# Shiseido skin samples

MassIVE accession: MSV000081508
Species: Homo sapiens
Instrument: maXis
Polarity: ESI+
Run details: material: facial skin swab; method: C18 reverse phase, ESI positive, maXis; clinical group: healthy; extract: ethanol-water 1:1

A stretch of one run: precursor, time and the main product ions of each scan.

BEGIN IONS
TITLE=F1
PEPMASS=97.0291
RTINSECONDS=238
78.998 100
END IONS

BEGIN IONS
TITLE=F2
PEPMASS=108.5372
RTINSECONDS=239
83.078 6
88.022 100
89.959 21
90.959 15
97.027 25
100.033 68
END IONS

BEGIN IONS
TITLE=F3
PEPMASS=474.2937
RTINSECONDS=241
89.060 100
133.089 96
146.075 40
146.093 45
166.091 85
168.111 71
174.103 43
177.113 60
180.106 40
208.118 63
218.095 45
221.137 51
233.076 87
239.146 76
350.188 75
353.696 40
369.379 42
377.216 44
437.227 45
442.499 44
446.846 45
471.999 45
END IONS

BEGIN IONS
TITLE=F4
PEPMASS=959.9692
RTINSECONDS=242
177.114 9
207.051 11
251.072 8
391.446 11
399.886 13
480.978 10
506.803 10
622.860 13
702.250 11
711.089 10
717.095 15
720.729 9
726.236 9
747.668 10
748.717 9
763.008 13
794.170 9
796.519 10
802.903 12
825.652 11
853.410 11
959.958 100
END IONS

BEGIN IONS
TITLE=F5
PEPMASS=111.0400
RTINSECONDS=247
79.018 36
87.003 45
88.023 100
90.998 20
97.029 37
99.049 14
100.031 25
END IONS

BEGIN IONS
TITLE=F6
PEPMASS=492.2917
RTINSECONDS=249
89.060 13
101.060 5
131.086 5
133.087 8
147.097 5
174.069 4
177.112 15
178.114 3
207.050 4
218.098 6
221.138 5
251.082 4
261.130 3
277.094 4
283.173 5
447.249 3
467.905 3
489.293 6
489.784 16
490.013 4
490.270 4
492.288 100
END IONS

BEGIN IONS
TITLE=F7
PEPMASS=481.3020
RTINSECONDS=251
89.058 36
103.072 38
133.082 47
177.108 36
181.090 38
191.127 43
195.107 44
199.086 30
202.115 29
275.167 32
332.863 49
363.195 32
368.891 40
372.806 41
374.822 46
386.896 28
428.852 100
435.126 31
446.858 70
447.840 43
448.853 38
464.874 58
END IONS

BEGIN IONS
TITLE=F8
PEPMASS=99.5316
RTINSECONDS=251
80.021 10
80.990 12
88.023 100
96.023 12
97.029 10
END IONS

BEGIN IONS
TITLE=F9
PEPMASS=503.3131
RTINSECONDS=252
89.062 27
101.059 24
102.068 35
133.085 100
134.089 32
137.059 39
158.093 23
177.112 70
178.116 25
180.108 35
188.101 32
202.117 25
205.102 24
262.157 29
286.192 29
327.202 27
335.980 24
341.339 25
357.866 23
394.435 25
394.713 25
398.855 45
END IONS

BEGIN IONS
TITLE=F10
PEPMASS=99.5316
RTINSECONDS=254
79.019 31
88.022 100
91.026 18
97.030 53
END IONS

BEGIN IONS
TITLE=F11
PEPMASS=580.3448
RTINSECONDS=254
101.057 2
131.116 3
133.086 4
177.112 2
199.096 1
207.053 2
229.159 1
233.075 2
237.060 1
251.082 3
259.166 1
261.766 2
277.095 2
284.139 2
363.210 1
435.259 2
458.819 2
577.336 9
577.864 5
578.337 5
578.827 2
580.344 100
END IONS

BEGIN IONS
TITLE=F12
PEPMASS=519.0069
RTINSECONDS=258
103.078 17
133.084 60
136.076 15
144.078 18
177.111 15
202.117 24
221.141 19
277.094 33
486.111 17
489.956 18
493.797 17
498.495 36
498.982 18
499.488 17
505.419 22
507.494 100
507.994 21
508.022 17
510.128 16
514.232 17
516.019 20
516.496 18
END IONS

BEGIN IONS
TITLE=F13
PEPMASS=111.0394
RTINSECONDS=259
74.931 18
79.017 55
88.022 100
91.030 22
96.008 8
97.026 74
99.012 27
100.028 43
END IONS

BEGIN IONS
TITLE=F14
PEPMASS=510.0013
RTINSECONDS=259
89.061 14
123.119 17
133.088 23
255.953 16
290.887 15
293.906 17
321.142 14
340.920 16
422.167 18
425.869 17
435.255 15
450.221 15
457.201 14
488.804 16
490.215 15
498.501 61
498.996 36
507.296 48
507.501 100
507.805 28
508.005 34
508.310 27
END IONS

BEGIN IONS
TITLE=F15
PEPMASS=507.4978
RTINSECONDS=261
151.085 23
168.109 29
246.136 21
297.190 20
304.192 26
312.911 18
333.176 18
377.885 24
389.221 22
396.765 18
451.475 19
451.989 16
462.289 23
462.978 23
470.811 22
492.819 17
498.502 97
498.654 18
498.685 22
505.334 33
505.608 33
507.496 100
END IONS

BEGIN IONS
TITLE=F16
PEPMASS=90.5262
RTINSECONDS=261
79.017 25
81.520 27
88.023 100
90.525 32
END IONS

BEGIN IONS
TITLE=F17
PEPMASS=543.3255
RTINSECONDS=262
89.061 6
103.057 4
177.116 5
185.089 4
193.108 5
249.166 4
264.129 4
301.169 4
306.372 5
334.679 4
388.902 4
395.278 4
446.863 4
464.881 5
498.500 9
507.496 6
507.994 5
511.309 4
513.940 4
540.305 6
540.815 5
543.325 100
END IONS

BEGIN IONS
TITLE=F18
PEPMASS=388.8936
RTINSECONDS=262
215.898 25
217.104 38
305.356 26
310.910 26
314.854 45
319.883 35
328.927 30
332.871 67
334.854 58
335.861 34
337.333 25
350.876 32
351.871 26
352.862 28
363.689 28
368.892 50
370.885 34
373.154 26
373.872 33
380.875 33
386.880 27
388.897 100
END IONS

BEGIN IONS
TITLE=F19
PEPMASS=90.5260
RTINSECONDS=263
79.019 40
88.023 100
88.526 21
END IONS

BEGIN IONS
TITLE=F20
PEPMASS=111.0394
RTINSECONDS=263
79.019 25
87.002 10
88.023 100
96.010 20
97.028 77
99.012 26
100.035 13
101.893 9
END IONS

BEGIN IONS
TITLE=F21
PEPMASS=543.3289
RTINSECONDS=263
113.057 6
133.087 14
177.107 5
209.121 6
235.154 6
248.939 6
254.148 7
276.165 6
277.923 8
297.193 8
369.267 7
371.392 5
372.082 7
393.457 7
416.028 5
428.851 7
439.865 8
498.998 5
499.287 6
541.318 13
541.643 6
543.326 100
END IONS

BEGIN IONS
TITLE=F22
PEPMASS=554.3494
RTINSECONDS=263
103.077 60
117.093 37
133.088 100
195.111 36
221.145 40
223.079 34
237.145 43
251.079 35
353.378 34
364.076 35
374.224 48
374.869 40
375.219 38
377.026 38
392.251 44
420.325 57
440.782 38
448.870 45
456.336 38
480.291 37
482.534 39
491.765 35
END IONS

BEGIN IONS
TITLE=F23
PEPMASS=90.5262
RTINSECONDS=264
79.018 75
81.015 32
87.004 44
88.026 100
END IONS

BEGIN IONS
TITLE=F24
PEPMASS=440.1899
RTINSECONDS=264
172.124 4
175.147 8
186.994 10
205.002 10
214.989 7
217.159 9
232.996 14
251.006 5
275.007 11
287.002 4
293.018 15
311.031 8
349.008 6
367.020 13
391.014 5
407.325 6
409.026 5
427.045 8
431.182 27
431.697 7
432.190 8
440.189 100
END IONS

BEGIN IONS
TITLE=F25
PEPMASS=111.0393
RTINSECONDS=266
79.017 36
97.032 29
99.014 100
END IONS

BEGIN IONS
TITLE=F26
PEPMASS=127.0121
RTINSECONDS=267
84.962 100
89.954 84
99.001 73
102.970 71
108.994 86
END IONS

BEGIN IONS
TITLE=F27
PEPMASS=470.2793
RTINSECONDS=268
85.063 34
89.065 50
117.089 34
133.084 65
177.114 51
202.102 38
249.173 44
285.175 48
339.221 41
378.709 38
381.379 34
395.843 43
395.940 38
397.852 42
414.323 46
428.841 43
432.226 36
451.251 63
460.504 45
462.241 38
464.114 34
470.280 100
END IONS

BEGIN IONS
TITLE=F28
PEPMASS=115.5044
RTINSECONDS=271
99.001 100
END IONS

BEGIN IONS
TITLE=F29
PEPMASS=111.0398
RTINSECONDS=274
87.003 84
88.025 100
89.022 55
100.046 22
101.969 34
END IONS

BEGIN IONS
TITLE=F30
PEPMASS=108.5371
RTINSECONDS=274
88.022 70
91.871 4
97.029 100
100.034 17
END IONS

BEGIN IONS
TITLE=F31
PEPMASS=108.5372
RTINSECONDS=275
81.014 27
87.005 6
88.024 100
89.960 15
90.946 34
91.028 31
94.915 15
END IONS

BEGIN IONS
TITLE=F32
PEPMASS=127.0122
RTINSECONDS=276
84.969 21
89.964 27
99.009 32
102.972 27
117.013 23
118.008 100
END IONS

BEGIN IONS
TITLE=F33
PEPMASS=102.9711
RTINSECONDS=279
84.959 100
85.964 12
88.024 36
97.029 29
102.970 20
END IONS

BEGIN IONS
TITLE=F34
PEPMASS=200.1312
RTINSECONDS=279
95.085 75
116.974 55
131.973 66
133.100 57
155.144 39
166.904 18
176.973 35
182.935 100
189.041 50
195.150 29
END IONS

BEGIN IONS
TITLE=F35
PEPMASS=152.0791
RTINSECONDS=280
116.003 14
129.064 25
133.057 24
133.954 25
138.021 100
138.065 5
152.080 31
END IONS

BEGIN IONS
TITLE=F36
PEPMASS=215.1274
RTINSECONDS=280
84.082 6
105.055 100
160.992 13
188.065 7
193.001 6
193.946 10
194.953 8
195.038 10
202.119 7
202.951 4
209.955 6
211.968 17
END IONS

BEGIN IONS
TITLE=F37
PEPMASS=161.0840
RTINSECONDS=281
84.958 91
102.973 43
113.963 57
120.973 30
125.985 65
131.972 21
143.997 100
159.086 48
END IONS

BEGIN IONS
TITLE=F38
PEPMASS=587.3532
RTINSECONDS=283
103.075 9
117.091 9
147.048 5
191.127 5
205.040 5
230.040 5
293.867 4
309.200 4
311.103 5
454.780 5
514.788 5
534.093 5
542.999 5
552.797 5
562.828 5
566.965 4
569.759 5
577.282 7
584.342 11
584.870 5
585.363 6
587.349 100
END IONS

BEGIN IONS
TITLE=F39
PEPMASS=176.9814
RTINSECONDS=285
76.928 21
122.947 6
129.914 4
133.979 26
136.079 16
139.963 12
157.976 15
158.961 12
159.974 16
162.006 9
170.963 20
176.982 100
END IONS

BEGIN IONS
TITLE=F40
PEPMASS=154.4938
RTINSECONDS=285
133.980 100
134.916 6
140.345 5
END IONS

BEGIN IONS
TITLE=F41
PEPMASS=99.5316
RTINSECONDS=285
80.990 40
88.023 100
93.047 3
97.029 94
97.992 21
END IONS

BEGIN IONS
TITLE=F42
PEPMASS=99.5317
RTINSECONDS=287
79.020 33
80.991 10
88.023 100
89.022 13
96.007 10
97.011 10
97.027 41
END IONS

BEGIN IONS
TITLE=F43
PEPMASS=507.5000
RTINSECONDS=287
117.092 19
202.093 13
225.890 13
304.876 12
306.333 12
308.906 10
311.824 14
331.892 11
352.871 10
370.373 13
381.341 10
383.357 10
389.985 11
390.343 10
391.182 12
435.784 10
469.265 11
489.721 12
492.789 14
498.496 68
505.293 16
507.497 100
END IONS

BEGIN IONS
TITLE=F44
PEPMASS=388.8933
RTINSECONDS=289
132.065 15
254.892 18
295.889 18
310.936 13
316.849 41
332.852 16
334.349 13
334.857 32
336.884 15
347.890 14
350.870 37
352.885 18
354.882 15
366.350 16
368.877 22
368.899 30
370.877 41
371.364 17
372.888 20
386.725 14
387.208 16
388.890 100
END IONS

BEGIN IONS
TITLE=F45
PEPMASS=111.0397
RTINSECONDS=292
79.018 46
87.004 69
88.022 84
90.008 32
91.990 14
93.941 26
97.028 53
100.030 100
END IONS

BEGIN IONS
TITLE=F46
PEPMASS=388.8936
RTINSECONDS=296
147.106 55
167.109 45
177.112 75
256.883 51
273.849 45
274.897 100
284.856 67
315.134 54
318.849 57
323.829 53
332.864 87
334.874 62
336.915 67
342.137 49
348.243 75
351.153 45
351.859 55
352.869 84
360.029 46
368.886 64
370.882 82
388.889 65
END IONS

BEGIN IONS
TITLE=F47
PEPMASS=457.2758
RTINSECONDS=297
199.100 13
230.253 13
275.181 14
280.934 12
297.335 13
303.369 12
324.350 14
330.387 13
349.157 14
359.869 15
360.362 12
368.873 14
387.884 18
394.984 14
398.865 21
402.496 14
411.798 14
431.842 13
449.862 14
450.321 16
455.351 14
457.279 100
END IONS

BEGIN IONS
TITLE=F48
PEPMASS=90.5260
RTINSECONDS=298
79.015 27
83.583 6
88.025 100
END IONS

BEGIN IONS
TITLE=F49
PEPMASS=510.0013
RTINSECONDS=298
167.938 15
221.134 13
229.921 30
232.924 17
265.018 14
366.133 17
369.888 16
420.842 13
432.476 13
453.945 17
455.117 15
455.806 23
457.381 25
464.821 14
481.530 18
481.738 13
498.489 60
498.994 26
504.253 18
507.499 100
507.985 25
508.234 24
END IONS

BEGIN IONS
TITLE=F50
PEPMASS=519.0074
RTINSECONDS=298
147.107 20
191.125 19
296.196 25
322.063 23
334.858 20
396.186 19
428.837 33
433.833 27
433.949 21
453.842 28
454.956 20
467.180 20
472.836 20
477.806 22
481.298 22
489.256 19
498.497 75
499.001 27
507.496 100
507.721 22
510.034 20
516.500 52
END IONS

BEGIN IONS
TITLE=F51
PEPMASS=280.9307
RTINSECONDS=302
147.114 31
166.932 34
174.973 60
193.942 40
202.948 80
211.957 100
214.918 44
215.002 48
224.906 32
242.901 52
243.900 42
246.871 38
249.942 31
251.096 35
251.911 34
253.917 33
258.906 40
262.918 66
263.916 75
266.946 34
270.930 67
278.927 77
END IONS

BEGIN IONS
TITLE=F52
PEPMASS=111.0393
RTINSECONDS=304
79.017 82
87.012 10
87.050 11
88.024 100
97.027 24
END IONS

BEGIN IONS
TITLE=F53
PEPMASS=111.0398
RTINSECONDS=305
79.020 47
88.025 100
91.071 20
97.030 40
END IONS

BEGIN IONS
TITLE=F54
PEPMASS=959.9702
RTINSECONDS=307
163.093 7
507.513 7
563.346 4
633.390 5
651.707 4
667.000 4
704.063 4
707.711 7
742.147 7
743.670 5
787.639 8
821.671 5
845.677 4
847.440 5
856.469 4
895.604 6
940.996 5
941.578 4
941.922 3
957.003 4
957.976 4
959.965 100
END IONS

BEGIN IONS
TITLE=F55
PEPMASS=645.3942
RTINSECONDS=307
205.025 10
248.926 11
292.908 13
344.814 11
374.100 12
413.342 11
441.307 12
452.816 14
476.356 14
498.818 11
523.413 10
541.304 16
566.806 11
572.834 10
579.846 10
620.049 13
624.761 16
629.328 16
642.401 10
643.413 10
643.728 19
645.386 100
END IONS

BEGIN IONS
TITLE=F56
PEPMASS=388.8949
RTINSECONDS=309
132.071 27
155.108 19
231.042 18
247.087 19
249.062 22
264.844 18
268.948 20
279.894 23
290.908 22
294.894 24
312.877 18
314.860 34
315.327 18
316.852 21
332.868 29
334.856 34
352.860 35
353.863 22
370.245 19
370.882 51
386.884 26
388.892 100
END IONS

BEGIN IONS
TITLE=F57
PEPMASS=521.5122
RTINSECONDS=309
117.091 11
147.102 12
166.031 14
232.939 14
298.198 12
312.367 18
333.808 16
350.867 11
351.398 14
357.864 15
412.754 15
489.667 16
498.487 100
498.656 12
498.984 16
499.019 12
499.487 26
507.495 97
508.016 24
508.261 13
518.313 13
518.996 12
END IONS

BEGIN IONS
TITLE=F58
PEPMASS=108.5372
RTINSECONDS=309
90.948 57
97.030 100
107.023 52
END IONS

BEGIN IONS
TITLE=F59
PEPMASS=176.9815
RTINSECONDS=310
87.038 13
101.059 13
133.977 11
134.010 4
139.030 21
140.985 14
157.971 10
158.976 15
176.981 100
END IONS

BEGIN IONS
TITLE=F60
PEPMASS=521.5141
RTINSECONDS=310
95.009 12
103.075 28
117.090 20
131.109 13
147.099 13
180.104 12
285.917 14
304.871 14
308.922 16
330.966 14
340.883 14
422.164 13
430.060 15
433.941 17
480.481 14
483.835 14
498.496 100
499.001 14
507.500 80
508.012 26
511.030 13
519.017 38
END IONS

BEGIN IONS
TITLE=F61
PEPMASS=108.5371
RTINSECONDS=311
88.024 36
88.522 57
89.961 46
96.007 22
98.512 100
99.531 52
END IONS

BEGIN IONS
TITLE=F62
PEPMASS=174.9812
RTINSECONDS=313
130.040 2
145.948 7
146.061 2
155.966 9
156.961 26
171.980 16
174.984 100
END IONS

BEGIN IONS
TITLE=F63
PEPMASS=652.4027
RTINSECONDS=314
103.080 3
133.086 2
147.100 2
148.107 2
161.120 2
178.941 2
191.131 2
204.099 2
235.154 2
253.171 2
285.181 2
306.367 2
327.207 2
378.317 2
385.222 1
416.312 2
431.333 2
609.367 2
649.387 3
649.927 8
650.431 6
652.401 100
END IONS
